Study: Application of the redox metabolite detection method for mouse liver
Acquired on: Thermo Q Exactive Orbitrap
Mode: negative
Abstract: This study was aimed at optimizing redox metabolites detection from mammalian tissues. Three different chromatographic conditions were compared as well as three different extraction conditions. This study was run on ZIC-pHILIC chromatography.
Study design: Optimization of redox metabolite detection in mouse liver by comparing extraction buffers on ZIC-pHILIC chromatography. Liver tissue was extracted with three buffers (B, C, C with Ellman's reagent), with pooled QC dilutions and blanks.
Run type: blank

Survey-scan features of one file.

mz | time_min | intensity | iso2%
344.877 | 20.24 | 5.7e4 | -
364.991 | 20.24 | 3.8e4 | -
336.889 | 20.24 | 2.2e4 | -
424.982 | 20.26 | 6.7e4 | -
512.269 | 20.26 | 2.1e4 | -
303.903 | 20.26 | 2.0e4 | -
143.035 | 20.26 | 1.6e4 | -
524.975 | 20.28 | 2.7e4 | -
80.012 | 20.29 | 2.2e4 | -
90.028 | 20.29 | 1.6e4 | -
96.977 | 20.31 | 4.2e4 | -
96.970 | 20.31 | 2.4e4 | -
191.129 | 20.31 | 2.0e4 | -
414.847 | 20.31 | 1.8e4 | -
83.050 | 20.31 | 1.7e4 | -
166.051 | 20.31 | 1.6e4 | -
99.009 | 20.34 | 6.2e4 | -
246.942 | 20.34 | 1.9e4 | -
594.794 | 20.34 | 1.7e4 | -
372.861 | 20.34 | 1.6e4 | -
297.153 | 20.36 | 2.4e4 | -
408.857 | 20.36 | 2.4e4 | -
488.829 | 20.36 | 2.1e4 | -
213.150 | 20.36 | 1.9e4 | -
449.831 | 20.36 | 1.7e4 | -
221.118 | 20.36 | 1.7e4 | -
181.087 | 20.36 | 1.7e4 | -
502.811 | 20.39 | 1.7e4 | -
114.934 | 20.39 | 1.6e4 | -
341.869 | 20.39 | 1.6e4 | -
355.878 | 20.41 | 2.9e4 | -
229.935 | 20.41 | 1.6e4 | -
379.858 | 20.41 | 1.6e4 | -
306.985 | 20.43 | 2.9e4 | -
235.904 | 20.44 | 1.8e4 | -
96.960 | 20.44 | 1.6e4 | -
96.977 | 20.46 | 3.9e4 | -
118.918 | 20.46 | 2.3e4 | -
123.946 | 20.46 | 1.9e4 | -
99.009 | 20.49 | 5.9e4 | -
153.031 | 20.49 | 1.8e4 | -
134.046 | 20.49 | 1.6e4 | -
92.025 | 20.51 | 1.6e4 | -
279.233 | 20.54 | 3.6e4 | -
482.825 | 20.54 | 2.4e4 | -
332.897 | 20.54 | 1.6e4 | -
99.009 | 20.56 | 6.5e4 | -
101.981 | 20.56 | 2.0e4 | -
116.035 | 20.56 | 1.9e4 | -
396.961 | 20.59 | 5.1e4 | -
257.981 | 20.59 | 2.7e4 | -
164.955 | 20.59 | 2.3e4 | -
213.143 | 20.59 | 2.1e4 | -
93.019 | 20.59 | 2.1e4 | -
90.010 | 20.59 | 2.0e4 | -
255.901 | 20.59 | 1.8e4 | -
181.026 | 20.59 | 1.7e4 | -
364.991 | 20.61 | 6.9e4 | -
424.982 | 20.61 | 5.0e4 | -
524.976 | 20.61 | 3.6e4 | -
224.060 | 20.61 | 2.8e4 | -
624.971 | 20.61 | 2.4e4 | -
130.087 | 20.61 | 1.7e4 | -
164.035 | 20.61 | 1.6e4 | -
262.153 | 20.66 | 2.4e4 | -
300.905 | 20.66 | 1.8e4 | -
114.952 | 20.66 | 1.6e4 | -
135.945 | 20.69 | 1.8e4 | -
288.887 | 20.72 | 3.2e4 | -
514.284 | 20.74 | 3.8e4 | -
162.092 | 20.74 | 1.9e4 | -
197.155 | 20.74 | 1.6e4 | -
306.985 | 20.77 | 5.8e4 | -
257.981 | 20.77 | 2.9e4 | -
524.975 | 20.77 | 2.1e4 | -
99.009 | 20.79 | 5.4e4 | -
96.977 | 20.79 | 4.1e4 | -
156.908 | 20.82 | 2.1e4 | -
164.955 | 20.82 | 2.0e4 | -
116.072 | 20.82 | 1.7e4 | -
173.958 | 20.84 | 1.9e4 | -
120.046 | 20.84 | 1.6e4 | -
223.076 | 20.87 | 2.2e4 | -
308.882 | 20.87 | 1.7e4 | -
221.182 | 20.89 | 2.7e4 | -
514.284 | 20.94 | 7.4e4 | -
201.077 | 20.94 | 1.9e4 | -
